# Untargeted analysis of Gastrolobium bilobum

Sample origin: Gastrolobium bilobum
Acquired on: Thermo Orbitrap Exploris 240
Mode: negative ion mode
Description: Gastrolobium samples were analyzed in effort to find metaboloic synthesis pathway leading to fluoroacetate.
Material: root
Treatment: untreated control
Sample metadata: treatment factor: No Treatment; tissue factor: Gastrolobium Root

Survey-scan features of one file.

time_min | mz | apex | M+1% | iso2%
2.01 | 212.8818 | 6.5e4 | - | -
2.01 | 227.0526 | 4.7e4 | - | -
2.01 | 264.9345 | 5.0e4 | - | -
2.01 | 203.1037 | 4.3e4 | - | -
2.01 | 182.9777 | 9.3e4 | - | -
2.01 | 138.8602 | 8.8e4 | - | -
2.02 | 285.0828 | 2.8e5 | - | -
2.02 | 329.1090 | 1.1e5 | - | -
2.02 | 264.0466 | 6.9e4 | - | -
2.02 | 275.0540 | 5.5e5 | 12 | 29
2.02 | 302.0730 | 5.3e5 | 8 | -
2.02 | 149.0455 | 4.5e5 | - | -
2.02 | 68.9958 | 1.6e5 | - | -
2.02 | 403.0670 | 1.4e5 | - | -
2.02 | 174.0772 | 1.1e5 | - | -
2.02 | 101.0244 | 9.3e4 | - | -
2.02 | 221.0667 | 7.0e4 | - | -
2.02 | 119.0350 | 6.5e4 | - | -
2.02 | 227.0599 | 6.1e4 | - | -
2.02 | 142.9818 | 5.5e4 | - | -
2.02 | 196.0593 | 4.8e4 | - | -
2.02 | 358.1356 | 1.9e5 | - | -
2.02 | 131.0350 | 6.7e4 | - | -
2.02 | 157.0618 | 5.4e4 | - | -
2.02 | 390.0007 | 5.5e4 | - | -
2.02 | 469.1679 | 4.8e4 | - | -
2.02 | 129.0193 | 4.3e4 | - | -
2.03 | 186.0383 | 4.5e5 | - | -
2.03 | 118.0510 | 4.4e5 | - | -
2.03 | 203.0285 | 3.0e5 | - | -
2.03 | 254.0259 | 1.8e5 | - | -
2.03 | 373.1353 | 1.3e5 | - | -
2.03 | 322.0134 | 9.0e4 | - | -
2.03 | 371.1197 | 2.4e5 | - | -
2.03 | 182.9777 | 8.8e4 | - | -
2.03 | 304.0341 | 8.4e4 | - | -
2.03 | 227.0560 | 6.7e4 | - | -
2.03 | 184.9844 | 5.6e4 | - | -
2.03 | 259.0912 | 5.6e4 | - | -
2.03 | 367.9065 | 2.9e5 | 19 | -
2.03 | 388.1097 | 6.4e4 | - | -
2.03 | 100.9051 | 6.3e4 | - | -
2.03 | 217.9758 | 5.8e4 | - | -
2.03 | 210.9693 | 4.8e4 | - | -
2.03 | 269.0878 | 2.7e5 | - | -
2.03 | 332.0835 | 6.7e4 | - | -
2.03 | 247.9600 | 6.1e4 | - | -
2.03 | 439.1069 | 5.6e4 | - | -
2.03 | 203.1037 | 4.9e4 | - | -
2.04 | 197.9631 | 2.4e5 | - | -
2.04 | 383.0808 | 6.0e4 | - | -
2.04 | 88.0041 | 5.1e4 | - | -
2.04 | 188.9331 | 4.9e4 | - | -
2.04 | 229.0089 | 4.7e4 | - | -
2.04 | 223.0460 | 4.6e4 | - | -
2.04 | 174.0020 | 4.4e4 | - | -
2.04 | 305.0645 | 8.1e4 | - | -
2.04 | 180.8997 | 6.4e4 | - | -
2.04 | 309.0440 | 4.4e4 | - | -
2.04 | 258.0468 | 4.3e4 | - | -
2.04 | 146.9660 | 3.4e5 | - | -
2.04 | 307.0523 | 1.5e5 | - | -
2.04 | 177.0405 | 1.0e5 | - | -
2.04 | 375.0399 | 1.0e5 | - | -
2.04 | 345.0829 | 8.8e4 | - | -
2.04 | 443.0270 | 5.5e4 | - | -
2.04 | 191.0561 | 2.0e5 | - | -
2.04 | 116.0353 | 4.3e4 | - | -
2.05 | 344.0401 | 9.8e4 | - | -
2.05 | 182.9778 | 8.3e4 | - | -
2.05 | 231.0278 | 5.2e4 | - | -
2.05 | 135.0299 | 4.7e4 | - | -
2.05 | 333.0440 | 1.9e5 | - | -
2.05 | 68.9958 | 1.7e5 | - | -
2.05 | 245.9841 | 1.4e5 | - | -
2.05 | 300.9201 | 9.2e4 | - | -
2.05 | 225.0616 | 8.5e4 | - | -
2.05 | 190.8884 | 4.8e4 | - | -
2.06 | 221.0666 | 1.6e5 | - | -
2.06 | 161.0455 | 1.2e5 | - | -
2.06 | 267.0723 | 1.2e5 | - | -
2.06 | 401.0316 | 9.9e4 | - | -
2.06 | 101.0244 | 5.1e4 | - | -
2.06 | 226.8012 | 6.6e4 | - | -
2.06 | 265.0565 | 5.1e4 | - | -
2.06 | 472.0921 | 7.6e4 | - | -
2.06 | 591.0769 | 5.8e4 | - | -
2.06 | 359.1194 | 5.1e4 | - | -
2.06 | 523.0894 | 2.5e5 | 22 | -
2.06 | 210.8840 | 8.9e4 | - | -
2.07 | 441.0338 | 1.9e5 | - | -
2.07 | 509.0209 | 8.0e4 | - | -
2.07 | 160.0377 | 4.4e4 | - | -
2.07 | 93.0079 | 4.8e5 | - | -
2.07 | 431.1407 | 2.8e5 | - | -
2.07 | 96.7788 | 5.6e4 | - | -
2.07 | 50.5672 | 3.1e5 | - | -
2.07 | 400.0918 | 2.2e5 | - | -
2.07 | 441.0054 | 1.2e5 | - | -
2.07 | 429.1250 | 9.6e4 | - | -
2.07 | 487.1080 | 6.5e4 | - | -
2.07 | 449.0357 | 6.4e4 | - | -
2.07 | 483.0392 | 6.3e4 | - | -
2.07 | 471.0763 | 6.2e4 | - | -
2.07 | 507.1565 | 1.7e5 | - | -
2.07 | 439.0075 | 1.6e5 | - | -
2.07 | 157.9313 | 1.0e5 | - | -
2.07 | 417.1252 | 1.0e5 | - | -
2.07 | 129.9364 | 9.5e4 | - | -
2.07 | 144.8945 | 5.7e4 | - | -
2.07 | 50.6787 | 5.1e4 | - | -
2.08 | 233.9297 | 4.4e5 | - | -
2.08 | 406.1092 | 3.1e5 | 15 | -
2.08 | 349.8671 | 2.7e5 | - | -
2.08 | 188.9417 | 2.1e5 | - | -
2.08 | 491.1618 | 2.0e5 | - | -
2.08 | 239.0562 | 1.7e5 | - | -
2.08 | 185.9474 | 1.1e5 | - | -
2.08 | 249.9422 | 1.0e5 | - | -
2.08 | 142.8966 | 9.9e4 | - | -
2.08 | 96.7796 | 9.6e4 | - | -
2.08 | 415.1093 | 9.2e4 | - | -
2.08 | 175.0612 | 8.5e4 | - | -
2.08 | 186.9341 | 8.2e4 | - | -
2.08 | 357.8609 | 7.1e4 | - | -
2.08 | 143.9520 | 6.9e4 | - | -
2.08 | 189.9402 | 5.8e4 | - | -
2.08 | 142.9447 | 5.5e4 | - | -
2.08 | 430.1202 | 5.0e4 | - | -
2.08 | 729.2307 | 5.4e5 | 35 | -
2.08 | 551.1829 | 2.5e5 | - | -
2.08 | 475.1305 | 2.4e5 | - | -
2.08 | 477.1461 | 2.2e5 | - | -
2.08 | 482.0370 | 2.2e5 | - | -
2.08 | 223.0612 | 2.0e5 | - | -
2.08 | 521.1725 | 1.9e5 | 32 | -
2.08 | 533.1357 | 1.4e5 | - | -
2.08 | 436.0314 | 8.4e4 | - | -
2.08 | 100.9050 | 7.4e4 | - | -
2.08 | 439.0857 | 7.4e4 | - | -
2.08 | 535.1878 | 7.3e4 | - | -
2.08 | 679.3132 | 7.0e4 | - | -
2.08 | 108.9356 | 6.8e4 | - | -
2.08 | 555.0948 | 6.4e4 | - | -
2.08 | 447.1355 | 2.4e5 | - | -
2.08 | 227.0579 | 1.1e5 | - | -
2.08 | 655.3081 | 8.8e4 | 84 | -
2.08 | 459.0450 | 7.2e4 | - | -
2.08 | 203.0749 | 6.1e4 | - | -
2.08 | 193.0354 | 5.7e4 | - | -
2.08 | 678.3101 | 2.6e5 | 43 | -
2.08 | 506.1018 | 1.7e5 | - | -
2.08 | 642.0355 | 1.3e5 | - | -
2.08 | 533.1725 | 1.1e5 | - | -
2.08 | 175.9418 | 9.4e4 | - | -
2.08 | 267.9528 | 7.6e4 | - | -
2.09 | 607.1725 | 5.0e5 | 26 | -
2.09 | 401.1302 | 1.0e5 | - | -
2.09 | 227.0532 | 8.1e4 | - | -
2.09 | 504.0190 | 7.4e4 | - | -
2.09 | 550.0242 | 1.7e5 | - | -
2.09 | 160.0615 | 7.3e4 | - | -
2.09 | 267.0721 | 1.2e5 | - | -
2.09 | 333.0439 | 1.1e5 | - | -
2.09 | 221.0667 | 1.0e5 | - | -
2.09 | 321.0826 | 6.2e4 | - | -
2.09 | 162.8934 | 5.0e4 | - | -
2.09 | 226.8013 | 4.6e4 | - | -
2.09 | 219.0146 | 4.4e4 | - | -
2.09 | 138.8602 | 8.4e4 | - | -
2.09 | 401.0312 | 7.7e4 | - | -
2.09 | 623.2047 | 6.5e4 | - | -
2.09 | 101.0244 | 5.7e4 | - | -
2.10 | 427.1068 | 1.8e5 | - | -
2.10 | 349.0754 | 2.5e5 | - | -
2.10 | 359.1196 | 2.4e5 | - | -
2.10 | 376.1099 | 2.1e5 | - | -
2.10 | 367.9066 | 1.9e5 | - | -
2.10 | 313.1140 | 1.4e5 | - | -
2.10 | 349.0905 | 9.5e4 | - | -
2.10 | 417.0629 | 7.6e4 | - | -
2.10 | 485.0505 | 5.6e4 | - | -
2.10 | 82.9719 | 5.1e4 | - | -
2.10 | 319.0082 | 5.3e4 | - | -
2.10 | 129.9758 | 1.6e5 | - | -
2.10 | 326.9033 | 1.2e5 | - | -
2.10 | 203.1038 | 1.1e5 | - | -
2.10 | 394.8906 | 9.1e4 | - | -
2.10 | 384.9354 | 5.3e4 | - | -
2.10 | 346.0558 | 5.1e4 | - | -
2.10 | 217.0298 | 4.7e4 | - | -
2.11 | 225.0616 | 3.5e5 | - | -
2.11 | 248.9603 | 2.5e5 | - | -
2.11 | 215.0328 | 1.7e5 | - | -
2.11 | 207.0510 | 1.1e5 | - | -
2.11 | 230.0395 | 9.3e4 | - | -
2.11 | 182.9777 | 8.4e4 | - | -
2.11 | 487.1783 | 6.6e4 | - | -
2.11 | 293.0492 | 6.4e4 | - | -
2.11 | 349.0239 | 5.9e4 | - | -
2.11 | 242.0519 | 5.7e4 | - | -
2.11 | 331.9955 | 5.3e4 | - | -
2.11 | 157.8719 | 5.0e4 | - | -
2.11 | 145.0619 | 4.4e5 | - | -
2.11 | 308.0988 | 3.4e5 | 13 | -
2.11 | 213.0493 | 2.9e5 | - | -
2.11 | 258.9159 | 1.4e5 | - | -
2.11 | 180.9730 | 1.4e5 | - | -
2.11 | 316.9481 | 1.1e5 | - | -
2.11 | 247.9600 | 5.0e4 | - | -
2.11 | 146.9660 | 3.0e5 | - | -
2.11 | 68.0016 | 1.2e5 | - | -
2.11 | 182.9990 | 8.8e4 | - | -
2.11 | 155.8742 | 8.2e4 | - | -
2.11 | 418.1205 | 7.9e4 | - | -
2.11 | 163.9858 | 5.2e4 | - | -
2.11 | 142.9818 | 5.1e4 | - | -
2.11 | 197.9632 | 1.8e5 | - | -
2.11 | 401.1304 | 9.7e4 | - | -
2.11 | 469.1176 | 4.8e4 | - | -
2.12 | 345.0829 | 6.3e4 | - | -
2.12 | 276.0337 | 5.9e4 | - | -
2.12 | 229.0089 | 4.6e4 | - | -
2.12 | 189.0129 | 4.6e5 | - | -
2.12 | 240.0102 | 1.6e5 | - | -
2.12 | 313.0306 | 8.1e4 | - | -
2.12 | 105.0193 | 5.8e4 | - | -
2.12 | 245.0338 | 5.0e5 | - | -
2.12 | 172.0228 | 4.7e5 | - | -
2.12 | 231.0599 | 3.4e5 | - | -
2.12 | 446.1515 | 3.1e5 | - | -
2.12 | 236.0776 | 1.9e5 | - | -
2.12 | 290.9691 | 1.1e5 | - | -
2.12 | 307.9976 | 1.1e5 | - | -
2.12 | 269.0878 | 8.3e4 | - | -
2.12 | 203.9601 | 8.2e4 | - | -
2.12 | 309.0029 | 7.2e4 | - | -
2.12 | 317.0787 | 5.9e4 | - | -
2.12 | 249.9655 | 5.2e4 | - | -
2.12 | 172.9579 | 4.7e4 | - | -
2.12 | 244.9633 | 5.4e5 | 11 | -
2.12 | 249.0915 | 5.0e5 | - | -
2.12 | 288.0313 | 8.4e4 | - | -
2.12 | 107.0541 | 6.4e4 | - | -
2.12 | 88.0040 | 5.1e4 | - | -
2.12 | 184.9843 | 4.6e4 | - | -
2.12 | 193.9313 | 4.5e4 | - | -
2.12 | 332.0838 | 4.2e4 | - | -
2.13 | 405.0653 | 1.7e5 | - | -
2.13 | 68.9958 | 1.4e5 | - | -
2.13 | 231.9195 | 1.1e5 | - | -
2.13 | 182.9777 | 9.4e4 | - | -
2.13 | 422.0560 | 5.3e4 | - | -
2.13 | 96.0204 | 5.2e4 | - | -
2.13 | 258.0708 | 1.2e5 | - | -
2.13 | 203.0675 | 1.0e5 | - | -
2.13 | 311.0223 | 8.6e4 | - | -
2.13 | 166.0438 | 5.3e4 | - | -
2.13 | 363.9730 | 4.7e4 | - | -
2.13 | 227.0625 | 4.3e4 | - | -
2.13 | 243.0347 | 1.4e5 | - | -
2.13 | 157.9314 | 8.9e4 | - | -
2.13 | 373.0841 | 6.7e4 | - | -
2.13 | 163.0613 | 6.5e4 | - | -
2.13 | 210.0701 | 6.2e4 | - | -
2.13 | 336.0135 | 4.3e4 | - | -
2.13 | 132.0413 | 2.9e5 | - | -
2.13 | 186.9342 | 8.9e4 | - | -
2.13 | 225.0494 | 6.4e4 | - | -
2.13 | 329.0827 | 2.4e5 | - | -
2.13 | 239.0563 | 2.0e5 | - | -
2.13 | 231.9444 | 1.1e5 | - | -
2.13 | 397.0702 | 1.0e5 | - | -
2.13 | 227.0558 | 9.7e4 | - | -
2.13 | 203.9367 | 9.1e4 | - | -
2.13 | 180.0595 | 7.5e4 | - | -
2.13 | 100.9336 | 7.3e4 | - | -
2.14 | 191.0198 | 4.4e5 | - | -
2.14 | 223.0612 | 3.6e5 | 12 | -
2.14 | 159.0775 | 1.5e5 | - | -
2.14 | 231.9468 | 1.4e5 | - | -
2.14 | 175.0611 | 1.2e5 | - | -
2.14 | 115.0037 | 1.1e5 | - | -
2.14 | 401.1417 | 1.0e5 | - | -
2.14 | 143.9521 | 8.9e4 | - | -
2.14 | 269.9798 | 8.3e4 | - | -
2.14 | 431.0116 | 8.0e4 | - | -
2.14 | 189.9403 | 6.8e4 | - | -
2.14 | 287.0497 | 6.1e4 | - | -
2.14 | 200.0370 | 5.6e4 | - | -
2.14 | 147.0299 | 4.2e5 | 7 | -
2.14 | 363.0246 | 2.1e5 | - | -
2.14 | 149.0455 | 1.8e5 | - | -
2.14 | 297.0316 | 1.6e5 | - | -
2.14 | 439.1169 | 1.6e5 | - | -
2.14 | 118.0510 | 1.2e5 | - | -
2.14 | 404.0276 | 9.6e4 | - | -
2.14 | 517.0595 | 8.3e4 | - | -
2.14 | 146.0346 | 7.6e4 | - | -
2.14 | 103.0037 | 6.5e4 | - | -
2.14 | 177.0405 | 6.3e4 | - | -
2.14 | 449.0727 | 6.0e4 | - | -
2.14 | 228.9448 | 4.8e4 | - | -
2.14 | 231.9512 | 4.6e4 | - | -
2.14 | 323.0284 | 4.6e4 | - | -
2.14 | 353.0692 | 4.2e5 | 15 | -
2.14 | 317.9797 | 2.4e5 | - | -
2.14 | 239.0649 | 1.4e5 | - | -
2.14 | 273.0204 | 1.2e5 | - | -
2.14 | 507.1045 | 1.1e5 | - | -
2.14 | 135.0299 | 1.1e5 | - | -
2.14 | 393.1007 | 7.0e4 | - | -
2.14 | 317.0097 | 6.4e4 | - | -
2.14 | 167.0228 | 4.9e4 | - | -
2.14 | 388.8761 | 4.8e4 | - | -
2.14 | 269.0877 | 4.6e4 | - | -
2.14 | 473.1625 | 1.8e5 | - | -
2.14 | 227.0581 | 8.8e4 | - | -
2.14 | 339.9615 | 6.8e4 | - | -
2.14 | 189.0048 | 6.6e4 | - | -
2.14 | 375.0521 | 6.3e4 | - | -
2.14 | 301.0557 | 5.4e4 | - | -
2.14 | 96.9696 | 4.5e4 | - | -
2.15 | 230.9710 | 1.3e5 | - | -
2.15 | 230.9412 | 8.4e4 | - | -
2.15 | 305.0122 | 7.2e4 | - | -
2.15 | 217.0831 | 5.3e4 | - | -
2.15 | 216.0238 | 4.8e5 | - | -
2.15 | 192.0594 | 1.2e5 | - | -
2.15 | 421.0567 | 9.3e4 | - | -
2.15 | 344.9643 | 6.6e4 | - | -
2.15 | 298.9581 | 5.0e4 | - | -
2.15 | 267.0212 | 2.5e5 | - | -
2.15 | 335.0084 | 1.3e5 | - | -
2.15 | 144.9235 | 5.4e4 | - | -
2.16 | 216.0990 | 2.6e5 | - | -
2.16 | 197.9632 | 1.3e5 | - | -
2.16 | 311.1096 | 1.2e5 | - | -
2.16 | 129.0193 | 6.9e4 | - | -
2.16 | 388.1180 | 4.7e4 | - | -
2.16 | 300.0814 | 1.2e5 | - | -
2.16 | 266.0049 | 7.5e4 | - | -
2.16 | 322.0634 | 7.2e4 | - | -
2.16 | 223.0612 | 2.8e5 | 17 | -
2.16 | 188.9415 | 2.1e5 | 22 | -
2.16 | 231.0234 | 1.5e5 | - | -
2.16 | 180.9813 | 1.4e5 | - | -
2.16 | 185.9474 | 1.3e5 | - | -
2.16 | 248.9218 | 1.2e5 | - | -
2.16 | 159.0774 | 5.7e4 | - | -
2.17 | 233.9299 | 5.0e5 | - | -
2.17 | 315.0811 | 4.6e5 | - | -
2.17 | 390.8704 | 3.3e5 | 33 | -
2.17 | 128.0353 | 3.2e5 | - | -
2.17 | 286.9740 | 3.2e5 | 15 | -
2.17 | 337.0631 | 2.6e5 | - | -
2.17 | 149.0647 | 1.9e5 | - | -
2.17 | 239.0562 | 1.9e5 | - | -
2.17 | 249.9422 | 1.7e5 | - | -
2.17 | 102.0560 | 1.5e5 | - | -
2.17 | 245.9711 | 1.3e5 | - | -
2.17 | 347.0185 | 1.2e5 | - | -
2.17 | 359.0449 | 1.1e5 | - | -
2.17 | 330.0424 | 1.1e5 | - | -
2.17 | 267.9529 | 9.7e4 | - | -
2.17 | 217.9917 | 9.6e4 | - | -
2.17 | 175.9419 | 9.6e4 | - | -
2.17 | 326.1094 | 8.6e4 | - | -
2.17 | 369.0004 | 8.4e4 | - | -
2.17 | 168.0280 | 8.1e4 | - | -
2.17 | 436.9876 | 7.4e4 | - | -
2.17 | 141.9364 | 7.1e4 | - | -
2.17 | 408.8807 | 6.2e4 | - | -
2.17 | 488.1626 | 6.1e4 | - | -
2.17 | 142.9445 | 5.3e4 | - | -
2.17 | 214.0333 | 3.1e5 | - | -
2.17 | 362.8754 | 1.1e5 | - | -
2.17 | 354.9616 | 7.4e4 | - | -
2.17 | 192.8406 | 4.8e4 | - | -
2.17 | 209.0302 | 4.8e4 | - | -
2.17 | 163.0249 | 4.6e4 | - | -
2.17 | 177.0404 | 4.4e4 | - | -
2.17 | 422.9489 | 4.4e4 | - | -
2.17 | 236.0152 | 3.1e5 | - | -
2.17 | 343.0460 | 1.5e5 | - | -
2.17 | 237.0616 | 9.6e4 | - | -
2.17 | 313.9582 | 8.9e4 | - | -
2.17 | 381.9457 | 7.6e4 | - | -
2.17 | 297.9246 | 5.3e4 | - | -
2.17 | 68.9958 | 1.4e5 | - | -
2.17 | 304.0028 | 1.2e5 | - | -
2.17 | 116.9285 | 9.6e4 | - | -
2.17 | 371.1196 | 6.9e4 | - | -
2.17 | 371.9897 | 6.4e4 | - | -
2.18 | 66.0098 | 1.1e5 | - | -
2.18 | 163.9858 | 6.6e4 | - | -
2.18 | 99.0088 | 5.2e4 | - | -
2.18 | 417.1254 | 5.1e4 | - | -
2.18 | 57.9757 | 4.6e4 | - | -
2.18 | 214.0486 | 8.4e4 | - | -
